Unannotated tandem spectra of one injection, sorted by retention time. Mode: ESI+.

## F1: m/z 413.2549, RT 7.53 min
195.072 72
215.000 74
219.019 113
235.213 136
237.113 74
251.144 82
253.982 77
257.069 74
259.117 87
263.170 77
264.128 90
268.121 85
273.144 72
275.048 190
291.164 434
304.150 90
307.170 131
309.174 658
310.172 249
311.169 100
312.190 82
313.170 72
319.191 411
320.188 98
325.169 95
327.180 344
335.181 100
337.205 999
338.213 272
343.170 80
347.186 74
355.212 385
368.220 82
374.292 149
375.225 82
380.168 74

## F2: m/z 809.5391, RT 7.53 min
243.089 14
245.221 9
309.249 15
310.253 13
313.276 23
325.235 10
337.223 9
338.220 9
345.189 13
395.246 16
395.750 16
404.740 13
412.238 9
419.230 8
471.291 11
493.274 10
494.283 8
502.984 9
511.288 184
512.287 51
513.293 12
539.310 94
540.312 25
573.978 8
589.495 12
648.503 11
739.385 9
761.520 9
763.490 42
764.502 27
765.515 12
766.510 14
777.484 10
791.487 9
807.511 15
809.540 999

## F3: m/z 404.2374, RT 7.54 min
185.089 97
193.082 77
196.972 61
227.092 69
233.116 77
254.124 59
257.110 59
266.173 79
269.177 61
270.129 133
271.157 61
273.176 74
286.893 110
287.120 64
291.170 69
293.201 64
296.155 74
307.159 169
308.160 100
311.208 112
312.203 97
316.204 87
325.169 999
326.179 245
327.241 64
332.008 64
332.194 61
337.209 74
338.791 77
339.190 74
343.178 473
344.180 197
347.172 66
350.769 66
365.241 66
382.097 69

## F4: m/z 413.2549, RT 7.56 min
149.132 56
207.114 56
209.014 50
235.105 51
237.025 60
241.119 65
251.115 63
252.106 60
263.228 57
277.131 53
278.140 104
283.835 58
287.147 92
289.165 49
291.164 423
292.167 79
293.063 54
297.136 60
299.152 70
309.178 611
310.180 77
311.158 56
313.064 53
319.193 492
320.195 118
327.175 314
332.193 61
337.203 999
338.221 71
339.206 63
343.179 70
351.187 60
355.221 353
365.247 49
395.241 115
395.745 99

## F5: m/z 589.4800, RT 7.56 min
208.213 52
213.162 52
223.047 70
227.178 63
233.162 55
263.279 53
266.111 52
269.218 53
298.111 70
306.255 88
309.162 52
309.241 55
310.902 68
313.269 85
317.273 55
319.172 68
329.203 52
351.211 68
359.331 85
369.358 55
377.283 61
395.242 55
404.252 72
406.897 61
419.344 68
463.325 79
477.397 112
491.414 83
497.423 129
515.435 120
515.788 53
530.984 61
571.470 181
572.481 92
586.044 68
589.475 999

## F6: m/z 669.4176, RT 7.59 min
182.135 18
243.079 17
257.253 24
313.281 26
325.151 19
331.068 24
361.220 23
371.211 24
395.229 24
405.728 20
412.743 21
413.174 106
434.334 19
445.444 26
471.290 19
475.336 29
477.984 19
497.309 160
498.303 39
498.747 19
499.488 19
524.278 23
526.060 18
532.660 19
535.680 20
539.982 20
540.604 18
550.341 24
561.085 24
565.760 20
585.365 18
622.032 50
627.827 22
632.484 31
643.367 25
669.417 999

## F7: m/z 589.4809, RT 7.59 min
211.092 114
227.173 146
245.121 122
260.206 114
290.130 122
291.189 114
301.139 134
311.241 179
317.262 118
324.180 110
332.307 150
335.105 122
347.273 122
349.671 166
350.172 130
370.842 122
378.306 110
388.692 166
395.749 118
396.244 130
416.676 114
419.948 122
423.771 118
477.382 317
478.376 122
497.430 296
498.444 154
499.188 110
504.186 150
505.317 130
515.499 122
532.454 138
556.324 110
571.468 459
572.475 110
589.477 999

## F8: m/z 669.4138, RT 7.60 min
187.176 18
257.161 24
284.125 21
292.164 26
313.278 51
314.278 21
345.192 18
349.898 23
360.191 22
366.119 23
383.294 22
393.287 19
395.254 22
413.170 118
413.987 19
419.217 22
448.180 22
459.204 22
490.440 22
491.273 26
497.305 111
498.301 48
499.331 22
512.348 26
534.839 24
552.227 25
555.632 45
598.392 22
622.033 93
623.038 42
629.329 30
634.553 24
647.351 20
665.101 22
667.419 19
669.417 999

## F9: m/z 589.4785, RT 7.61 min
134.066 242
198.092 153
224.162 242
235.027 191
261.256 146
265.030 178
274.157 153
284.232 204
293.058 140
300.968 159
316.196 235
321.237 153
323.836 185
330.257 140
334.858 172
357.354 185
358.837 191
377.203 165
385.344 185
400.149 140
426.097 146
449.827 153
460.763 140
463.373 153
465.276 216
473.368 140
497.428 165
498.434 172
499.431 172
519.022 197
569.344 172
571.470 191
577.817 210
586.646 172
587.533 146
589.482 999

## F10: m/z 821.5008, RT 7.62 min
178.174 81
223.151 84
239.243 91
258.964 84
265.186 81
266.974 125
269.030 81
297.165 81
299.135 91
300.117 81
313.272 179
322.266 91
367.242 91
376.238 101
388.918 105
413.248 101
484.767 81
485.314 91
488.226 98
525.272 122
527.213 91
537.291 203
546.474 118
554.386 91
579.550 101
581.244 199
587.326 118
606.716 95
622.536 88
649.737 84
697.292 84
705.446 101
784.156 138
818.446 145
819.456 95
821.499 999

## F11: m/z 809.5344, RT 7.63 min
235.213 43
292.197 31
313.274 59
314.276 42
319.227 44
325.233 79
326.238 38
509.268 124
511.285 219
512.289 62
537.310 48
539.313 146
540.332 53
563.465 43
564.469 35
587.866 31
764.505 48
806.608 30
807.520 999
809.535 902

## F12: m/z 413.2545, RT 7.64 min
177.052 178
203.239 189
222.086 157
229.094 189
251.246 162
255.125 184
261.174 157
269.072 146
290.141 178
291.163 227
294.194 146
307.152 265
309.179 351
310.169 238
310.273 184
319.195 313
320.210 248
323.262 146
325.167 383
326.157 211
327.175 205
335.196 378
336.249 146
337.115 157
337.210 999
338.210 281
343.176 745
344.194 178
350.216 221
352.885 254
353.198 832
355.212 491
355.440 157
357.205 178
371.208 421
395.245 330

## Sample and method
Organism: Cyanobacteria
Mass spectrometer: microTOF LC
Preparation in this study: Crude extracts and 75% and 100% MeOH fractions after C8 chromatography; analysed by LC-MS on a microTOF LC instrument.
Method: microTOF LC
Material: culture extract
Setting: freshwater
Dataset: Freshwater Cyanobacteria Crudes and Fractions University of Hawaii at Manoa
Keywords: Freshwater Cyanobacteria
